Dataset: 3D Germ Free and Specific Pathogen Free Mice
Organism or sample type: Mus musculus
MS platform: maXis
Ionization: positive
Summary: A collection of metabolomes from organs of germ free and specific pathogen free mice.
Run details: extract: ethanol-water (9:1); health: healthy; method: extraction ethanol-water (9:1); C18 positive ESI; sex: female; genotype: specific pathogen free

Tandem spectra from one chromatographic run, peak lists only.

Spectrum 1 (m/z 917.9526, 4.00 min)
229.1113=67
272.1310=57
295.1902=70
400.0929=100
403.1165=76
415.1625=96
491.0264=44
496.2290=46
523.0897=58
541.9191=47
544.1194=47
547.4537=54
551.8765=42
575.2933=65
577.3099=51
590.9153=72
603.8583=43
676.3873=48
677.3441=77
684.9289=57
698.3905=61
720.7725=48
725.4872=52
726.9389=46
752.1343=90
763.3787=70
764.3816=43
774.7129=43
783.9302=47
791.6409=43
814.1595=48
824.6693=92
846.9495=46
858.7280=51
878.9659=47
892.4198=56

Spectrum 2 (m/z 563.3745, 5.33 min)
106.8990=9
146.0642=11
166.0567=7
169.0130=8
171.0972=11
187.0157=9
187.1435=8
191.0633=11
220.9440=10
226.1570=12
249.1614=8
261.0027=7
293.1615=11
301.0212=10
313.2097=9
339.2125=10
343.9113=14
347.8522=11
357.1713=7
370.8735=7
381.0992=7
387.7952=7
389.2096=10
409.2338=14
412.0091=8
413.1760=9
417.7383=8
452.9354=9
461.0262=7
465.1027=9
473.4351=8
487.0610=10
502.9021=13
508.3598=9
524.0310=8
563.3757=100

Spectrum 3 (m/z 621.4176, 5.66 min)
84.0465=8
110.0733=10
164.9321=6
171.0796=7
187.0245=6
195.9417=7
226.1489=5
244.8884=6
298.8328=6
305.1404=5
307.2031=8
333.0583=8
335.9559=8
337.8495=9
357.0787=5
361.1281=5
390.0821=6
393.9589=6
428.4276=7
447.1009=5
460.8059=5
471.4320=8
484.0535=6
485.1475=5
486.8122=5
500.9800=5
524.3469=8
530.0156=5
541.0003=6
551.1500=6
559.8220=7
569.7520=5
575.0024=7
607.9362=7
615.7838=5
621.4161=100

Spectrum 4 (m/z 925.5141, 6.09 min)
91.9680=12
129.1006=13
136.0697=14
151.0090=11
179.0560=11
213.0996=12
224.9690=14
225.8706=9
227.0911=9
261.1991=14
315.1623=9
323.8783=9
337.2712=20
338.2838=11
359.1130=9
443.2498=14
518.7168=10
518.9613=13
544.2453=10
566.8461=12
637.0006=11
655.1239=9
675.0396=10
691.0144=11
710.7010=9
741.0172=13
755.0165=9
821.0039=13
824.0311=9
859.2185=11
886.0415=9
921.9402=14
922.0060=100
923.0122=33
923.1191=9
923.7474=20

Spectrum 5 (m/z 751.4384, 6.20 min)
119.0847=7
129.1095=8
131.1026=7
169.0158=6
171.1078=7
179.1517=6
187.1083=7
187.1437=9
201.1227=7
245.1211=9
253.1183=7
335.1846=6
337.0855=6
337.2315=7
338.1594=7
374.0697=10
404.7868=8
424.7069=8
432.2368=8
436.7117=7
437.1925=100
437.2743=6
438.1942=55
439.2054=8
491.1589=9
493.2802=7
500.0715=6
505.2279=7
538.9896=11
550.5888=6
593.5522=6
594.1481=6
597.1360=6
600.9417=7
611.0510=8
652.4348=7

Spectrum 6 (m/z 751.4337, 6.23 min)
130.0509=9
134.9981=9
195.1129=9
214.9402=8
233.1884=9
271.1123=12
337.2315=11
338.1630=10
339.0592=9
358.2169=12
407.2341=10
410.9410=12
437.1895=100
438.1984=35
438.2584=17
439.2010=21
442.9399=10
458.6695=12
469.6844=8
507.7868=13
509.0553=9
527.7833=12
543.1326=14
551.0366=8
565.0251=9
569.0249=8
572.0922=10
581.0178=10
597.0685=9
615.9450=8
628.0215=10
636.4335=8
664.9441=10
686.0119=9
692.1013=9
724.3745=9

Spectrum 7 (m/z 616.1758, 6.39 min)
98.9806=2
127.1184=2
133.0100=2
136.9266=3
195.1158=2
227.0222=3
270.2328=3
361.2721=3
380.9485=2
386.8061=2
404.1354=2
448.1683=2
451.0302=2
451.5201=2
481.1312=2
498.1591=6
499.0721=2
504.2724=2
512.1324=2
516.3047=2
542.9383=2
548.6411=2
550.5284=2
555.1650=3
555.1955=3
555.3894=2
557.1611=23
558.1627=10
558.2442=2
559.1730=3
604.2793=3
607.4303=3
613.7175=3
614.1799=6
614.4908=2
616.1744=100

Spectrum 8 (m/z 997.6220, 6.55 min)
104.1060=8
121.1040=12
142.9507=11
155.0118=8
170.0977=7
184.0736=55
395.2609=9
439.2159=7
465.2489=10
485.2293=7
495.1449=13
501.2658=17
502.2741=9
509.2749=8
520.3387=100
520.4427=13
521.3381=21
522.2549=23
522.3398=8
523.2563=8
524.0087=8
542.2922=10
543.3298=10
546.3150=8
554.2609=8
566.3182=18
566.3582=8
591.3425=8
609.2045=11
627.2892=8
657.2722=7
674.8943=7
886.0822=7
893.5535=11
914.4598=8
993.5291=8

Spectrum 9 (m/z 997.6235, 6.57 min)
104.1060=10
176.0257=6
184.0684=12
192.7984=7
319.1906=5
420.4201=7
439.2157=5
443.2576=5
457.2355=5
483.2476=5
488.4485=5
496.3175=5
500.2705=10
500.3645=5
502.4076=4
503.3293=5
507.2625=5
513.7750=5
518.3101=6
520.3365=100
521.3403=28
521.4225=6
522.2483=5
522.3534=6
523.2670=5
523.3761=5
524.2653=5
524.3134=5
524.4271=5
525.2833=6
542.3149=5
542.3680=6
542.4698=5
544.3466=5
582.2302=6
784.2809=7

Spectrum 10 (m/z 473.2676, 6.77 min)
137.0036=9
145.9948=7
171.0613=8
176.9955=8
182.1015=10
195.0050=7
195.9166=10
196.0919=7
215.1856=8
251.9911=7
289.0451=7
301.1360=8
313.2729=29
335.9630=8
353.2424=6
353.2723=7
362.7769=7
369.1961=6
372.1698=6
391.1663=6
400.7464=9
405.1757=7
415.2241=12
417.2685=6
422.2697=6
426.2167=6
428.1747=12
433.0977=6
433.2340=100
433.3396=11
434.0953=6
434.2306=21
436.3471=7
436.9166=8
449.1964=9
462.7024=6

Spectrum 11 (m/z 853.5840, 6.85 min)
104.1118=19
105.1043=14
106.1155=12
110.0669=12
117.0867=13
166.0877=9
175.1277=13
253.9618=10
292.2301=12
297.0959=9
319.1271=9
337.1294=11
341.2370=13
425.2275=12
459.2477=17
491.6835=10
496.3318=11
497.3328=11
516.3110=15
518.3209=42
519.1560=10
519.3190=14
529.2642=13
540.2967=9
544.3235=10
545.3448=11
572.7155=10
575.0393=10
584.7278=11
603.3072=10
633.2032=15
686.9445=10
771.8339=16
791.9886=9
850.3613=10
853.5844=100

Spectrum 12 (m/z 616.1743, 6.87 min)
104.1114=15
124.0442=11
133.0351=12
186.8500=8
194.8963=12
199.9712=11
227.0159=12
255.1050=9
300.8248=12
339.1944=14
339.2274=11
347.2150=11
349.1772=11
355.7078=11
371.1609=11
373.1550=9
441.6980=10
442.9397=11
459.2426=28
460.2542=11
465.0558=11
481.2527=11
486.9341=10
497.3411=13
518.3177=9
519.3774=9
555.3048=8
557.1661=42
558.1600=13
573.3573=12
581.0270=15
595.0638=9
599.4409=13
614.1854=18
614.2930=10
616.1720=100

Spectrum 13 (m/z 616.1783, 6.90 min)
171.1003=8
177.1277=9
187.1522=7
203.1297=8
213.2014=7
217.0822=9
218.9048=6
244.8976=10
262.9243=7
265.1627=9
270.0403=8
308.0048=9
342.1966=6
355.1916=6
391.1741=8
412.8703=6
446.0883=6
467.7401=10
475.2245=10
476.2304=6
479.2065=9
498.1495=6
515.1606=7
517.1658=6
518.3142=7
518.3268=6
521.1924=8
525.2620=9
556.1920=7
556.2435=6
556.6561=6
557.1656=25
558.1561=34
576.2659=6
614.1761=14
616.1785=100

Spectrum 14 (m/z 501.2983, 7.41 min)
120.9676=4
121.1151=3
123.0876=5
146.0075=5
163.1624=4
164.0069=4
170.0020=5
183.0414=4
195.0021=5
199.0703=4
205.0634=3
225.1751=4
247.2360=4
257.0968=4
303.2782=3
308.9402=4
312.6900=5
320.2113=3
341.3082=12
352.2005=4
361.2825=5
381.2994=4
387.9449=4
425.3836=4
443.2507=21
444.2628=5
457.1939=4
460.3958=5
461.2619=100
462.2625=12
464.9581=3
473.1940=4
479.2628=5
486.2816=4
495.2341=6
501.2969=6

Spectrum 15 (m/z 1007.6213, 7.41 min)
183.9650=10
184.0701=11
341.2995=17
364.3874=9
387.2878=8
401.8252=11
421.2804=11
438.8333=8
464.3008=13
480.2990=8
482.3209=100
482.3798=8
482.7680=11
483.3317=31
491.4635=10
504.3103=14
505.3232=15
522.2545=9
524.3706=16
524.4259=8
525.1704=8
525.3748=16
526.2844=72
526.3741=8
526.4629=8
527.2907=28
531.2421=11
548.3016=10
625.3301=9
646.2355=10
725.0656=11
731.3094=8
752.9265=8
854.4244=10
942.5231=8
988.9807=10

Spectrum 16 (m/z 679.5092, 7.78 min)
86.0944=9
150.0921=11
184.0730=11
194.1121=16
213.8055=8
291.9859=9
293.1453=11
310.1925=9
311.2647=8
312.2896=8
319.1381=8
337.1956=8
344.1335=9
348.9143=12
349.2656=9
349.2914=11
350.3044=8
351.1905=9
351.2513=100
351.7084=9
352.2536=42
353.1153=13
353.2576=21
371.2498=8
375.9411=13
389.3092=8
422.8825=9
465.2327=13
489.2672=13
594.9391=9
611.2682=10
617.3529=10
658.2830=8
677.3912=8
677.4404=11
677.4826=8

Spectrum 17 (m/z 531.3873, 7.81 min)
85.0297=12
130.0940=10
147.1210=13
158.9069=10
174.9910=9
176.9952=14
188.8937=9
194.9959=11
256.0714=9
264.9488=12
277.2115=10
308.8457=7
323.1274=8
339.2863=9
351.2254=5
351.2564=13
359.0151=7
366.2984=8
379.1852=10
385.2089=9
387.2441=11
387.2910=7
410.1679=5
413.8114=8
418.9832=10
437.2064=7
443.2456=7
469.2152=5
481.2184=7
485.3174=6
531.3847=100

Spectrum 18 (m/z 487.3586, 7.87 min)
109.1034=5
127.0133=7
164.9165=6
166.1288=3
168.9358=9
177.0560=10
178.9417=7
196.9527=7
199.1543=7
292.3355=6
297.2125=4
311.1942=6
318.1549=6
333.1774=7
339.6892=7
344.1995=6
355.2023=6
363.2992=10
368.3824=8
371.1652=6
374.1160=4
401.2076=6
413.3707=3
415.2279=6
427.2184=7
437.1856=8
442.2878=6
446.6588=6
454.5029=7
465.7211=4
481.0309=7
487.3599=100

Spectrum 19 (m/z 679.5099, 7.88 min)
104.1081=10
184.0727=13
214.9958=15
277.8307=10
287.8934=12
308.8806=11
337.1587=9
347.2006=9
348.2533=9
348.9919=11
350.2609=13
350.6799=9
351.2483=100
352.2546=16
353.2589=16
359.0264=11
363.2270=11
385.9504=12
389.2456=9
392.2870=9
403.0372=9
415.2684=9
452.1750=11
461.2020=9
466.7727=9
478.3665=11
502.2880=12
561.3553=11
598.2985=10
619.4383=8
634.3193=8
636.3636=9
661.3459=9
677.3140=8
677.4071=9
677.4576=11

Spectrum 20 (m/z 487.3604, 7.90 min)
119.0873=10
135.0817=7
149.0009=10
155.0149=12
156.9862=12
166.9835=8
178.0180=8
206.0329=8
209.0369=9
215.1276=9
264.9884=7
294.1746=11
297.0832=6
301.0743=6
315.1879=8
344.2263=7
363.2925=7
367.2245=10
368.2042=11
371.1734=7
389.1957=8
415.2939=6
425.2657=7
427.2439=7
438.2183=5
471.2685=6
474.4889=7
484.2552=10
485.2619=7
485.3539=6
485.4458=5
487.3612=100

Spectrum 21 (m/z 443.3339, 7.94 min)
95.0881=10
98.9826=6
127.0154=13
142.9463=12
155.0146=8
164.9856=7
183.0388=10
200.1376=8
229.0246=5
238.8751=11
242.2852=6
280.0952=12
283.1241=6
300.0847=12
314.2740=6
320.1972=14
369.1653=8
385.1701=6
385.2482=7
387.1584=7
388.7245=8
389.3401=10
391.2723=10
397.2480=11
406.8257=16
407.1986=8
440.2713=11
441.3272=8
443.3323=100

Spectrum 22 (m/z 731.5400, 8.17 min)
166.0593=10
168.0299=9
181.1392=15
184.0729=38
205.0176=12
224.0188=14
244.0919=8
275.0771=10
289.9710=9
311.0325=9
314.1323=8
317.1766=9
337.2787=8
338.7991=9
341.1742=8
346.7188=9
354.8797=10
359.1653=11
363.0182=9
371.7853=9
377.0472=10
377.2666=100
378.2679=26
379.2741=10
380.7036=11
394.1194=9
411.1866=21
430.2137=10
453.2360=10
633.3176=9
633.4476=10
636.7389=8
640.0186=9
668.4800=9
672.2269=8
729.4094=11

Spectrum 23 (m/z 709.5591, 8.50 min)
151.1118=3
157.0158=4
184.0715=4
185.0776=4
201.1569=3
239.1579=3
242.8053=4
256.0749=3
262.9178=3
270.7496=4
314.2669=3
321.8855=4
351.2367=5
353.2664=100
353.3918=3
354.2704=18
354.3079=4
355.2691=5
355.3188=3
375.2284=3
377.1523=3
378.3364=7
379.2817=53
379.3450=6
380.2874=12
381.2089=3
381.2889=6
408.3507=3
428.4643=3
509.8772=3
523.4502=4
529.3813=3
579.3143=3
690.5084=3
706.3577=3
707.4411=3

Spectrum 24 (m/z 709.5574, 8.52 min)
131.0253=3
166.9857=3
169.8802=2
180.0256=3
184.0733=5
200.1796=3
224.2037=3
258.1146=3
259.0287=3
263.2948=3
265.2563=2
301.2081=3
305.2498=3
322.1885=3
349.2080=6
349.2647=2
350.2153=4
350.2727=6
351.2544=4
351.2869=3
351.3877=3
352.2538=5
353.2159=2
353.2661=100
353.3300=3
354.2693=24
355.2726=4
363.2764=3
376.2757=2
376.7777=3
379.2815=72
380.2850=25
381.2029=3
381.2845=2
493.2056=3
707.4301=3

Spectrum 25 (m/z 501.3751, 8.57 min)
137.1407=10
141.9449=8
142.9448=9
147.1162=7
168.9952=10
169.0960=9
184.0701=9
185.0774=12
199.0057=15
229.1417=10
231.0534=10
237.0014=6
239.1208=16
247.0421=7
260.0823=10
264.0888=10
264.2729=11
268.2399=8
302.0227=8
307.2687=12
309.2790=8
316.3385=9
321.2471=11
351.2012=12
361.1841=7
379.2975=9
393.8990=8
429.2913=9
449.3263=7
457.2872=7
458.2781=11
466.4163=15
485.3437=6
497.9847=7
498.3752=7
501.3779=100

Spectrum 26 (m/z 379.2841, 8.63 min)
105.0331=14
129.8607=20
134.0737=11
147.0440=14
149.0952=9
157.0980=11
167.0012=14
169.0161=8
176.9901=11
187.0760=13
191.1738=9
199.0311=9
202.0120=11
203.0049=11
204.0770=15
211.0300=9
220.0562=9
228.0509=8
231.2350=9
232.0740=13
235.0563=10
250.0760=11
275.1107=11
279.1578=10
297.6996=8
308.8984=7
332.3256=12
337.1992=7
361.3167=8
375.0128=7
376.3035=9
377.2604=10
377.2913=11
379.2811=100

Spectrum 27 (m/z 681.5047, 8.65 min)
86.8800=3
111.1373=4
147.0802=4
184.0731=21
185.0786=5
187.0108=4
209.1083=4
225.0440=3
262.2928=3
271.8989=3
299.2038=3
307.7605=3
321.2455=4
322.2463=4
323.1471=4
323.2421=3
325.2113=100
325.2692=3
326.2166=36
337.1616=5
337.1926=3
338.1708=6
338.2769=5
339.1615=8
350.0477=3
363.2960=5
364.2927=3
367.2429=4
378.3285=4
379.2830=80
379.3289=6
380.2849=22
381.2910=6
382.1914=3
446.2560=4
495.2704=3

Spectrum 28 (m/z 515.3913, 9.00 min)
89.0782=10
98.9548=14
103.0863=20
121.8973=13
127.9242=10
143.0124=11
145.1218=11
149.0611=11
153.1736=10
155.1827=15
159.1350=14
170.9622=10
218.9132=11
223.9477=13
224.1470=12
239.2392=19
240.2440=12
247.0983=14
248.0616=13
256.2654=10
257.0424=11
257.2437=22
258.2504=11
267.0723=16
275.2578=20
282.9666=17
283.2576=16
332.2164=13
427.2630=12
437.0026=11
456.3056=11
470.6846=10
479.3058=11
499.3918=17
513.4224=11
515.3902=100

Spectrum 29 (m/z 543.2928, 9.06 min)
96.0908=12
140.0683=10
142.9384=11
143.9603=15
164.1897=14
207.8738=11
215.0219=12
221.1896=11
242.2910=11
254.9940=12
256.9117=14
257.8586=12
259.1437=11
282.2681=14
284.8221=12
296.2399=11
308.2589=14
313.3262=13
320.9821=13
330.0424=11
373.1284=13
375.2432=12
375.2971=13
377.2582=12
425.3053=11
439.3827=15
449.8399=12
463.3259=14
497.2085=11
499.2762=10
499.3383=12
501.4149=11
509.0105=11
524.2910=12
540.5414=11
543.2936=100

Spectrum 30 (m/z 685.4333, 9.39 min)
80.9517=6
87.0448=5
104.1079=6
162.0442=6
166.1028=7
175.1301=6
184.0742=13
189.1831=7
190.9040=5
245.8932=6
247.1167=5
257.1058=4
265.2428=5
282.8224=5
286.2762=5
319.0875=4
343.1596=5
364.0755=7
390.3359=5
404.3345=5
407.8155=6
409.3142=4
419.3568=5
429.2823=4
433.3652=4
445.2937=6
461.2994=4
463.6891=4
486.2804=6
549.6510=6
592.1624=5
594.9568=5
608.3898=5
609.3904=4
647.6092=6
685.4351=100

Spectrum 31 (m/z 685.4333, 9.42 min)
89.0593=10
117.0929=9
134.0412=9
184.0708=12
204.0934=8
214.9895=11
218.8306=11
232.0118=10
233.1699=12
239.0497=8
239.7478=11
242.9131=13
261.1697=8
300.2870=9
323.2484=11
349.2625=24
375.2851=10
379.2775=9
392.7944=9
420.2407=8
442.2954=10
446.2800=8
521.1318=8
535.2803=10
544.9819=10
552.3293=9
553.0023=10
553.3529=12
597.9279=9
602.6424=9
631.0582=10
670.1306=9
682.4689=9
682.5117=11
683.0986=13
685.4351=100

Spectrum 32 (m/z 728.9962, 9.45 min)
86.0942=25
126.0760=15
173.1210=14
184.0753=56
186.1215=21
215.1397=13
233.1732=17
244.1634=28
259.2396=12
266.1146=11
285.8326=12
313.2170=10
383.1667=10
385.2240=10
402.7415=11
403.8792=10
413.3056=11
431.0471=12
442.3040=11
475.3751=14
481.2615=11
487.3202=10
487.3510=10
503.5133=10
562.9430=13
606.3768=10
664.4672=10
666.4774=10
685.4342=100
686.4374=54
686.5117=17
686.8084=15
687.4348=10
688.4290=10
702.9843=10
726.5346=23

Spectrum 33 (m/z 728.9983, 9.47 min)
77.0196=10
115.0715=8
175.1302=10
183.1436=7
184.0746=43
186.1222=10
205.1119=8
215.1475=8
228.8110=8
233.1796=10
256.8165=7
266.1832=9
290.0969=8
291.2187=8
366.3596=8
371.8667=7
389.3166=8
395.2616=9
429.2876=7
471.3582=11
586.4361=7
666.2580=7
666.4427=7
670.9869=8
685.4382=100
685.5511=15
686.4345=56
686.6070=8
687.4485=13
687.5497=7
688.4305=12
704.4401=7
725.5522=12
725.5884=9
727.0209=8
728.9927=32

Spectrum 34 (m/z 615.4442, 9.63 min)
89.0614=12
100.0873=10
137.0897=10
144.0608=9
161.1300=10
169.1195=11
177.9621=7
184.8857=11
188.0371=12
199.9690=12
205.1120=9
213.1115=7
229.9522=11
231.0598=7
249.0336=8
281.1110=10
291.9826=8
301.1395=8
311.2999=11
317.1244=8
349.2487=9
353.1005=9
356.9696=8
357.1461=10
384.7530=8
399.1960=8
421.2491=8
446.2647=6
447.3025=10
497.8613=7
552.4760=8
583.3837=9
588.9133=10
611.8961=12
612.3748=10
615.4411=100

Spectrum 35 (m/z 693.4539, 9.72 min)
121.0602=17
132.1013=19
140.9825=18
159.0521=23
188.9126=16
203.1235=14
250.1041=15
284.8165=35
292.7296=15
311.3061=12
317.2085=17
327.2386=21
329.2482=13
347.2113=15
360.2662=11
376.2950=15
407.2058=17
433.2910=12
437.2135=39
438.1790=15
457.1819=14
495.2584=22
495.3193=17
496.4327=12
505.3459=20
506.3362=15
516.6041=12
547.3189=15
567.2809=16
576.8802=13
644.5830=14
663.4561=16
690.6406=13
691.4581=26
691.6669=16
693.4525=100

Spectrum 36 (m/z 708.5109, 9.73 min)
137.1014=8
148.0920=6
184.0716=12
204.1478=7
209.1226=7
230.0544=9
230.1328=8
271.7054=6
286.8152=6
366.4431=6
383.1465=8
391.2170=7
396.2856=7
412.2643=6
425.3016=7
440.2127=8
445.3450=5
495.2702=35
495.3626=7
496.2700=22
497.3020=5
546.3530=5
551.3275=100
552.3313=10
584.2812=6
607.3925=84
608.3934=43
609.4030=11
609.5115=6
610.0397=6
624.0084=6
663.4539=68
664.4545=42
665.4584=9
665.5631=6
667.2021=6

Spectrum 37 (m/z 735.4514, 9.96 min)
117.0913=13
132.0995=12
142.1254=9
175.1624=13
184.0726=100
186.0771=11
203.1271=9
206.0842=11
215.1479=13
232.1400=14
253.0685=11
282.2356=10
287.8233=10
321.3441=12
335.2169=12
343.1943=13
350.2379=13
352.3542=11
354.2448=12
367.2892=16
371.1699=11
381.8851=13
401.0135=9
409.2757=13
417.3420=12
425.2328=14
438.8092=10
451.0736=13
466.7266=10
486.7955=10
534.2943=9
572.6552=11
593.0118=10
695.7690=10
698.9606=14
731.4775=12

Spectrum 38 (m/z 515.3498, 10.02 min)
124.0841=10
141.9401=9
143.0174=10
148.9300=12
156.9957=12
160.0340=11
182.8933=11
184.8880=13
191.9053=15
198.8682=18
228.2608=12
242.8886=12
246.8296=10
284.8120=9
284.8523=16
285.8092=11
309.8105=9
318.7897=12
321.2327=9
323.1523=13
337.8086=9
347.1745=10
352.7898=12
354.3485=10
363.7860=13
382.7974=9
385.3374=11
399.1833=9
405.8233=11
453.2026=11
469.3227=10
471.7805=10
477.2191=18
511.7679=16
512.3148=10
515.3524=100

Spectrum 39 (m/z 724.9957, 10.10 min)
84.0793=7
87.0435=20
157.1234=5
203.1253=10
229.1470=5
233.1815=10
244.1639=7
256.1894=4
258.1658=7
270.9459=5
275.2195=5
291.8161=6
330.3319=5
343.9086=5
359.2076=4
415.2283=5
471.0864=5
543.2585=5
579.6445=5
627.6141=5
634.6805=5
647.3481=5
648.3802=5
650.5890=7
663.4496=13
671.6308=5
682.3578=5
685.4364=100
685.5796=5
685.6695=6
686.4379=41
686.8464=4
687.4370=6
689.4067=5
721.5400=6
722.5121=5

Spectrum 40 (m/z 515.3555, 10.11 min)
115.9603=11
117.0932=16
173.0141=11
184.8883=9
190.8990=7
217.0558=12
252.8721=9
256.2619=10
274.8075=9
280.2949=8
283.2613=10
292.8152=9
307.1262=14
309.8040=10
311.2927=10
326.8403=9
336.1305=13
336.7978=17
338.8072=10
345.2332=9
363.7959=12
371.1617=10
375.2823=8
375.3367=10
400.2450=10
414.1596=9
446.3737=8
455.3471=7
456.3487=8
468.4539=5
469.3344=13
471.2460=11
491.3535=7
497.7635=12
513.3483=9
515.3561=100
